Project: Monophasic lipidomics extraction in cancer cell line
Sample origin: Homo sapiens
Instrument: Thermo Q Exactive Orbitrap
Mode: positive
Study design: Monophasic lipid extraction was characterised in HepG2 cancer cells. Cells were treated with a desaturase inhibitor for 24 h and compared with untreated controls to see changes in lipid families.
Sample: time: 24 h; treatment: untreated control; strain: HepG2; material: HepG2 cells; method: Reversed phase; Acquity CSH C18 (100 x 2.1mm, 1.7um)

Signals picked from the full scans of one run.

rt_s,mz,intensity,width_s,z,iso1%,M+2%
563,492.405,5.3e5,25,-,-,-
563,262.907,4.9e5,14,-,-,-
563,452.844,3.8e5,14,-,-,-
563,572.803,2.3e5,13,-,-,-
563,1096.656,6.1e5,5,1,68,28
563,582.546,5.1e5,5,1,39,-
563,936.510,4.6e5,5,1,49,-
563,934.639,4.3e5,5,1,60,-
563,1074.674,4.1e5,5,1,54,-
563,474.826,3.3e5,9,-,-,-
563,939.596,2.5e5,3,-,-,-
563,712.591,2.5e5,5,1,56,-
563,864.573,2.4e5,9,1,64,-
564,1052.693,2.4e6,6,1,65,26
564,816.547,1.8e6,4,1,46,-
564,972.736,1.7e6,4,1,57,19
564,689.512,1.2e6,6,1,47,17
564,842.593,1.0e6,10,1,57,18
564,994.718,7.5e5,4,1,52,-
564,846.601,6.6e5,6,1,50,-
564,566.551,6.1e5,14,1,37,-
564,782.606,5.4e5,6,1,70,-
564,847.690,5.3e5,5,1,60,-
564,564.536,4.6e5,4,1,49,-
564,338.342,4.5e5,38,1,22,-
564,754.635,4.2e5,4,1,54,-
564,613.481,4.0e5,8,-,-,-
564,614.485,3.2e5,16,-,-,-
564,265.143,3.1e5,31,-,-,-
564,281.165,3.0e5,33,-,-,-
564,954.725,2.7e5,3,-,-,-
564,705.486,2.6e5,7,1,61,-
564,726.607,2.3e5,5,-,-,-
564,657.584,2.1e5,4,-,-,-
565,792.552,5.7e6,9,1,48,-
565,888.647,2.5e6,5,1,50,-
565,773.654,2.1e6,5,1,48,12
565,478.389,1.4e6,26,-,-,-
565,912.510,1.3e6,9,1,54,14
565,711.568,6.2e5,5,1,24,-
